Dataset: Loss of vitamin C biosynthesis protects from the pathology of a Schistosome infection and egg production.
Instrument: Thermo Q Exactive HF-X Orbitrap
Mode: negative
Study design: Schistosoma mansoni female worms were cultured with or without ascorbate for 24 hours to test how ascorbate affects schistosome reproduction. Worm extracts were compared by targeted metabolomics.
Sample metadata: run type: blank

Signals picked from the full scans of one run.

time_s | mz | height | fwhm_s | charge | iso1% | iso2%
71 | 309.171 | 5.4e6 | 9 | - | - | -
71 | 299.027 | 5.3e6 | 10 | - | - | -
71 | 255.218 | 5.1e6 | 14 | - | - | -
71 | 282.099 | 5.0e6 | 6 | - | - | -
71 | 367.358 | 4.9e6 | 8 | - | - | -
71 | 417.211 | 4.8e6 | 9 | - | - | -
71 | 286.130 | 4.7e6 | 6 | - | - | -
71 | 315.172 | 4.0e6 | 8 | - | - | -
71 | 192.116 | 3.8e6 | 5 | - | - | -
71 | 279.233 | 3.4e6 | 8 | - | - | -
71 | 76.970 | 3.3e6 | 7 | - | - | -
71 | 267.160 | 2.9e6 | 10 | - | - | -
71 | 329.153 | 2.9e6 | 6 | - | - | -
71 | 305.216 | 2.7e6 | 11 | - | - | -
71 | 314.242 | 2.1e6 | 8 | - | - | -
71 | 461.182 | 1.9e6 | 11 | - | - | -
72 | 165.041 | 2.2e7 | 9 | - | - | -
72 | 241.181 | 7.7e6 | 8 | 1 | 19 | -
72 | 211.170 | 6.9e6 | 9 | - | - | -
72 | 283.192 | 6.2e6 | 10 | - | - | -
72 | 313.239 | 5.1e6 | 11 | - | - | -
72 | 445.187 | 3.8e6 | 14 | - | - | -
72 | 285.244 | 3.1e6 | 9 | - | - | -
72 | 239.165 | 3.1e6 | 8 | - | - | -
72 | 258.240 | 2.6e6 | 9 | - | - | -
72 | 237.150 | 2.5e6 | 11 | - | - | -
72 | 199.174 | 2.5e6 | 7 | - | - | -
72 | 421.281 | 2.3e6 | 6 | - | - | -
73 | 185.155 | 5.6e7 | 7 | 1 | 10 | -
73 | 271.228 | 4.0e7 | 9 | 1 | 19 | -
73 | 183.139 | 1.7e7 | 8 | 1 | 12 | -
73 | 225.150 | 9.4e6 | 10 | - | - | -
73 | 215.165 | 6.8e6 | 10 | - | - | -
73 | 283.356 | 5.3e6 | 10 | - | - | -
73 | 157.122 | 5.0e6 | 12 | - | - | -
73 | 149.009 | 4.3e6 | 8 | - | - | -
73 | 317.251 | 2.4e6 | 12 | - | - | -
74 | 253.145 | 1.3e8 | 5 | 1 | 14 | -
74 | 209.155 | 1.2e8 | 5 | 1 | 12 | -
74 | 257.212 | 6.0e6 | 11 | - | - | -
74 | 197.118 | 4.7e6 | 9 | - | - | -
74 | 225.062 | 4.1e6 | 8 | - | - | -
74 | 379.252 | 3.0e6 | 12 | - | - | -
74 | 251.129 | 2.1e6 | 9 | - | - | -
76 | 171.139 | 1.6e8 | 5 | 1 | 10 | -
76 | 155.108 | 1.1e8 | 7 | 1 | 11 | -
76 | 169.123 | 1.9e7 | 6 | 1 | 15 | -
76 | 187.134 | 1.1e7 | 7 | - | - | -
76 | 227.165 | 9.3e6 | 7 | - | - | -
76 | 285.207 | 8.9e6 | 6 | - | - | -
76 | 229.144 | 5.9e6 | 7 | - | - | -
76 | 219.103 | 5.5e6 | 10 | - | - | -
76 | 215.129 | 4.9e6 | 10 | - | - | -
76 | 201.150 | 4.4e6 | 8 | - | - | -
76 | 243.197 | 4.2e6 | 6 | - | - | -
76 | 99.045 | 4.1e6 | 15 | - | - | -
76 | 245.140 | 3.4e6 | 8 | - | - | -
76 | 365.118 | 3.1e6 | 6 | - | - | -
76 | 257.139 | 3.1e6 | 9 | - | - | -
76 | 239.093 | 3.0e6 | 7 | - | - | -
76 | 265.108 | 2.8e6 | 6 | - | - | -
76 | 181.160 | 2.7e6 | 8 | - | - | -
76 | 87.009 | 2.6e6 | 7 | - | - | -
76 | 269.176 | 2.5e6 | 8 | - | - | -
76 | 283.155 | 2.4e6 | 9 | - | - | -
76 | 301.202 | 2.1e6 | 7 | - | - | -
76 | 283.279 | 2.0e6 | 3 | - | - | -
76 | 225.392 | 2.0e6 | 7 | - | - | -
76 | 299.150 | 1.9e6 | 7 | - | - | -
77 | 157.123 | 4.5e8 | 5 | 1 | 8 | -
77 | 213.150 | 3.2e7 | 6 | 1 | 13 | -
77 | 199.134 | 1.5e7 | 6 | 1 | 16 | -
77 | 261.124 | 1.2e7 | 5 | - | - | -
77 | 498.289 | 1.1e7 | 5 | - | - | -
77 | 241.145 | 1.1e7 | 5 | - | - | -
77 | 169.087 | 1.0e7 | 6 | - | - | -
77 | 227.129 | 9.6e6 | 8 | 1 | 18 | -
77 | 255.088 | 9.5e6 | 3 | - | - | -
77 | 255.160 | 9.2e6 | 9 | - | - | -
77 | 262.096 | 8.8e6 | 3 | - | - | -
77 | 252.161 | 6.1e6 | 5 | - | - | -
77 | 135.971 | 4.7e6 | 14 | - | - | -
77 | 125.097 | 4.6e6 | 9 | - | - | -
77 | 237.113 | 4.5e6 | 3 | - | - | -
77 | 221.082 | 4.2e6 | 5 | - | - | -
77 | 177.092 | 4.2e6 | 6 | - | - | -
77 | 243.160 | 3.9e6 | 7 | - | - | -
77 | 271.192 | 3.5e6 | 6 | - | - | -
77 | 417.322 | 2.9e6 | 19 | - | - | -
77 | 179.071 | 2.6e6 | 6 | - | - | -
77 | 299.186 | 2.4e6 | 8 | - | - | -
77 | 259.155 | 2.3e6 | 8 | - | - | -
77 | 273.135 | 2.2e6 | 9 | - | - | -
78 | 143.108 | 8.0e7 | 5 | 1 | 6 | -
78 | 248.080 | 5.5e7 | 3 | 2 | 21 | -
78 | 333.092 | 3.6e7 | 5 | 1 | 18 | -
78 | 173.118 | 2.0e7 | 6 | 1 | 9 | -
78 | 289.102 | 1.6e7 | 3 | - | - | -
78 | 225.008 | 7.3e6 | 5 | - | - | -
78 | 241.072 | 5.6e6 | 5 | - | - | -
